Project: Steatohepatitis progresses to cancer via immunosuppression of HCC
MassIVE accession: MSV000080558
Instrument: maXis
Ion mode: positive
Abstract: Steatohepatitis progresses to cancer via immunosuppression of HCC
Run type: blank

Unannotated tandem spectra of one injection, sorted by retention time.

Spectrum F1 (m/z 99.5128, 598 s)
- large: 74.9380 88.0255 97.0093
- medium: 87.9979 89.0033

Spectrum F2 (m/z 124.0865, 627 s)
- large: 124.0851
- small: 83.0613 122.0945

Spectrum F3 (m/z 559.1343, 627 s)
- large: 559.1316
- medium: 224.0704 300.0616 301.0624 357.0724 358.0702 373.0945
- small: 118.0976 124.0488 167.0791 199.1602 210.0336 213.0017 222.9319 225.0603 227.0369 231.0551 254.9865 267.1703 267.2765 285.9991 299.0596 303.8361 316.0891 326.2831 344.0121 355.0686 361.0672 371.0985 372.1076 374.0948 375.0907 428.8036 476.9428 483.7369 498.2223

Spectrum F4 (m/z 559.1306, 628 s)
- large: 559.1317
- medium: 223.0612 373.1012
- small: 150.0441 176.9908 197.0719 209.0318 210.8553 214.1302 224.0653 225.0574 226.0411 227.0638 247.2963 268.0015 283.0387 285.0143 286.0201 299.0582 301.0588 356.0715 357.0646 359.0753 371.1025 372.1003 374.0941 375.0775 375.1090 407.9185 443.1416 447.1381 494.9391 514.1084 516.0968 519.0093 551.0103

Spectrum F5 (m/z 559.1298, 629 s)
- large: 559.1291
- medium: 223.0600 357.0637 373.1032
- small: 99.0697 168.9786 173.1180 188.9106 194.9782 224.0589 225.0443 226.0558 227.0193 227.0453 248.9238 252.9622 268.0346 281.0517 299.0830 301.0604 305.0311 372.1002 374.1004 375.0752 399.7851 431.0768 462.2570 465.8200 472.8783 486.0730 511.7830 516.8088 524.6096 525.1753 526.7780 557.3669

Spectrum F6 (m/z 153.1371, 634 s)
- large: 115.0469 115.9655

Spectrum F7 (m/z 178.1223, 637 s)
- large: 178.1191
- medium: 119.0511 135.9243 137.9248 153.9338
- small: 77.0050 94.8967 97.9929 114.9714 121.0374 136.8826 153.9531

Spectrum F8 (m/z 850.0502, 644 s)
- large: 184.0693 807.9975 809.0048 850.0419
- medium: 85.9958 107.0751 138.0527 162.1334 165.0269 184.8879 186.0769 204.0798 236.9557 278.0170 296.1775 297.2824 332.2208 369.2119 385.2648 389.0080 399.1794 402.6812 427.2269 444.7477 499.3072 523.6552 543.9477 566.3273 574.2059 583.9719 594.5970 649.6337 675.9882 724.9948 727.8868 752.5334

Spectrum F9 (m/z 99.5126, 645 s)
- large: 79.0013 88.0035 97.0109
- medium: 79.9970 89.9516

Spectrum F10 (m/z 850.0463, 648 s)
- large: 807.9996 850.0474
- medium: 142.9953 173.1596 181.9724 225.9928 227.9306 257.2412 280.2615 283.0996 286.0836 347.3244 385.2762 450.2962 478.2203 488.3081 521.1911 543.9681 563.9644 570.6125 600.8872 602.5286 605.5515 655.9792 689.2665 697.8127 700.7673 704.5295 705.4169 705.9310 711.6866 796.4326 796.9930 809.0193 812.7234 846.6082

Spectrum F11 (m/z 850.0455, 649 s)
- large: 807.9966 850.0460
- medium: 132.9851 133.9743 154.9843 168.0679 184.0688 204.0830 260.0406 297.9647 313.2677 347.2638 389.8896 411.9424 424.7242 431.1440 462.7852 467.2915 511.0878 521.1952 543.9376 551.9949 566.2245 646.6030 676.9698 695.9921 725.9277 805.4401 809.0074 814.4463 846.9635 847.4500 847.5430 847.6721
- small: 293.2148 409.9458

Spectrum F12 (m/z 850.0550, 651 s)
- large: 808.0054 809.0043
- medium: 81.0724 120.0881 123.1152 131.0883 134.1056 174.1031 184.0727 187.1069 195.0072 229.2171 230.9326 236.9650 285.0894 285.2400 302.9249 313.2926 366.1391 372.1415 385.2769 457.4266 472.9897 523.8959 589.5170 606.9527 675.9847 692.2859 696.3688 769.4556 793.4316 828.4523 830.6215 846.0203 846.6914 850.0491

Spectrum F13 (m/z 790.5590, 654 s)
- large: 184.0727
- medium: 605.5529 606.5514 787.6664 788.6194 788.6753
- small: 185.0754 186.0789 198.9759 352.2804 787.5803 790.5624

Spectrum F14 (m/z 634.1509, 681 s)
- large: 634.1489
- medium: 223.0701 225.0445 226.0659 301.0571 356.0722 373.1059 374.0962
- small: 90.9795 141.0065 156.0419 156.0753 215.1226 221.1619 224.0589 227.0316 239.9249 267.9841 268.0229 270.9957 284.0502 285.8199 286.9837 290.8923 357.0670 359.0821 362.0265 372.1055 375.0979 388.7490 429.8146 430.0856 447.1224 478.2563 498.6729 631.4013

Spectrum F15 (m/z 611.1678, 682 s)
- large: 223.0624 299.0591 355.0648 371.1017 609.3398
- medium: 147.0705 167.0486 207.0317 221.0833 223.0121 225.0444 227.0332 239.1009 248.9935 254.9373 267.0002 267.9962 270.0024 281.0529 283.0291 285.0092 287.0136 298.9655 300.0594 356.0700 357.0644 359.0338 371.1620 373.1014 375.2517 388.7264 389.1075 445.1123 445.1426 608.3428 609.4177

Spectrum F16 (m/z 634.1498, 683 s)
- large: 634.1465
- medium: 209.0246 224.0632 226.0426 269.0044 299.0941 356.0645 357.0720 374.1179 448.1232
- small: 165.0729 193.9406 224.0339 225.0577 267.0707 299.0550 300.0652 301.0435 303.0642 333.8169 353.2638 355.0548 357.9549 359.0738 375.0865 380.2629 446.1423 449.1086 465.6902 529.1578 593.8434 598.0775 606.2299 607.3101 631.6457 632.5822

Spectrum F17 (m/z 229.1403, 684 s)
- large: 229.1422
- medium: 173.9690 186.9833 214.0450
- small: 114.9776 120.0774 147.9485 163.9633 174.1021 184.8764 187.1052 189.1124 193.1298

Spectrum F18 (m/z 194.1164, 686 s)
- large: 194.1144
- medium: 111.0920 135.0436 136.0449 170.9464 175.1017
- small: 94.0666 113.9373 151.9387 153.1124

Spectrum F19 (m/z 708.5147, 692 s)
- large: 495.2654 551.3284 663.4526 664.4632 708.5057
- medium: 170.9969 184.0739 307.1049 320.1110 383.1393 384.1360 397.2250 427.5209 439.2104 459.8765 496.2615 497.2904 552.3296 553.3309 607.3818 608.3939 631.8217 687.4993 705.4751 705.5883
- small: 133.9843 183.9487 187.1413 251.0408 284.8132 329.7826 415.7367 475.5076 569.3392 608.3427 706.0872

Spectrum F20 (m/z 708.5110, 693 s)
- large: 439.2017 495.2685 551.3291 607.3965 663.4524 708.5080
- medium: 184.0728 440.1995 496.2734 552.3386 608.4039 664.4543 665.4600
- small: 93.0725 175.1341 200.9906 213.1391 231.0665 307.1110 313.2748 317.9164 327.0702 399.0475 399.1594 439.1228 441.2034 533.1240 544.6374 648.5922 660.1276 684.9807 686.9801 689.5312 705.4521 706.1428 706.5320

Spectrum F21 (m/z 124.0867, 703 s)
- large: 124.0872
- small: 115.9669

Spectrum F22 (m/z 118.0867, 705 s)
- large: 118.0881
- medium: 116.9697 117.9574 117.9777

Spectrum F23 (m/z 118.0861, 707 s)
- large: 118.0852
- medium: 117.9636 118.0499

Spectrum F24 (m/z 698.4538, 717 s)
- large: 698.4590
- medium: 87.0448 675.4523 696.4791
- small: 81.0322 134.0198 135.0018 137.1310 184.8839 191.8946 226.9520 241.1011 302.0244 311.2463 325.2180 327.1692 343.7801 360.7434 365.8582 372.6986 417.2310 425.7735 527.8202 531.3091 565.4741 575.4629 605.3883 628.6708 635.6210 660.4080 675.9396 676.4244 679.6255 694.5063 695.9725 696.2530

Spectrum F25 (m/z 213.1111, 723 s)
- large: 213.1116
- medium: 126.0644 130.0848 174.1069
- small: 153.1595 166.9189 211.1796

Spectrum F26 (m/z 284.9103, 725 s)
- large: 261.8954
- medium: 80.9472 83.0841 101.0481 116.9734 141.9786 144.1050 166.9730 185.1252 203.8881 210.8890 211.8807 212.8825 215.8827 216.8861 217.8846 228.8924 230.8672 232.8640 233.8985 238.8776 240.8707 243.8901 249.1902 251.9099 253.9022 256.8893 258.8830 261.8615 263.8866 264.8916 265.2544 269.9104 279.9092 283.2815
- small: 201.1554

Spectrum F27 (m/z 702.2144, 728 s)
- large: 223.0635 225.0395 281.0517 299.0605 355.0696 371.0992 372.1001 445.1151
- medium: 167.0545 204.0913 207.0312 224.0631 226.0410 266.9996 267.9992 268.9878 283.0470 285.0125 297.0807 300.0605 341.0185 342.0114 356.0744 357.0704 359.0255 360.0240 361.0266 373.1004 415.0376 429.0871 430.0816 446.1109 447.1164 698.4567 698.9719 702.2161

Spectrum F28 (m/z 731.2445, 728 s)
- large: 184.0741 727.4691 727.9755 728.4656 728.9730
- medium: 130.0836 183.0609 186.0708 194.9948 195.1023 196.0152 233.9138 242.8479 251.0283 262.8733 313.2756 377.7443 414.8874 418.8117 444.3209 494.9387 527.4553 587.4969 603.4003 605.5411 651.5958 682.9417 686.4800 693.6011 715.6215 728.1220 728.1705 728.3331 728.7937 729.2850 731.2423

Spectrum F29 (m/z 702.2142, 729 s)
- large: 225.0426 266.9963 299.0637 300.0624 355.0678 371.0999 372.1028 445.1145
- medium: 167.0554 207.0318 223.0594 226.0472 244.8574 268.9997 281.0476 283.0511 285.0060 297.0757 301.0587 342.0190 356.0684 357.0615 359.0262 373.1009 429.0881 430.0930 431.0869 449.1042 578.8126 621.4354 650.4149 698.4536 698.9640 699.4376 699.9656
- small: 315.0851

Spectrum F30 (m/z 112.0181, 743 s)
- large: 88.0057 89.0027 97.0089 100.0135 110.0183
- medium: 83.9990 92.0102 98.0040 106.0148 107.0120 108.8933 109.0183
- small: 99.9230 110.1430

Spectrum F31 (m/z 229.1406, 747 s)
- large: 229.1395
- medium: 163.9583
- small: 82.9409 90.9672 119.9751 129.9656 130.0830 133.0721 145.9551 148.0862 157.0637 168.0787 181.9703 184.8864 186.9531 186.9739 189.1137 190.8959 204.9919 205.9965 213.1045 213.2219 226.0016

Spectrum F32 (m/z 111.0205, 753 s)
- large: 88.0054 97.0102
- medium: 91.0062 98.0088 100.0138 109.0203

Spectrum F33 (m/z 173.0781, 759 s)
- large: 173.0773
- medium: 113.0362 128.0823
- small: 130.0591

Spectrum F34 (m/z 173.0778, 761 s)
- large: 173.0801
- medium: 131.0598
- small: 113.0713

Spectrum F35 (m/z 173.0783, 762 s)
- large: 173.0785
- medium: 130.0602 151.9375
- small: 133.9267 146.0686

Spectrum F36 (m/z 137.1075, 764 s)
- large: 137.1066
- medium: 123.0715

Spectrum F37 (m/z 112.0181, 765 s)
- large: 88.0055 89.0015 97.0101 106.0158
- medium: 98.0065 99.0076 100.0104 107.0095 109.0190 110.0173

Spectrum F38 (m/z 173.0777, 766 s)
- large: 173.0784
- medium: 130.0590 133.9299
- small: 154.0623 157.0673

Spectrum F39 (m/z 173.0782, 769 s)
- large: 173.0761
- medium: 115.0552 133.9310
- small: 137.9225 151.9369 169.9421

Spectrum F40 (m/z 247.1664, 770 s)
- large: 124.0864 247.1631
- medium: 107.9711 116.9657 165.1156 188.9894 191.0299 235.1080 235.9018
- small: 80.9471 163.9765 197.0465 205.9647 222.8635
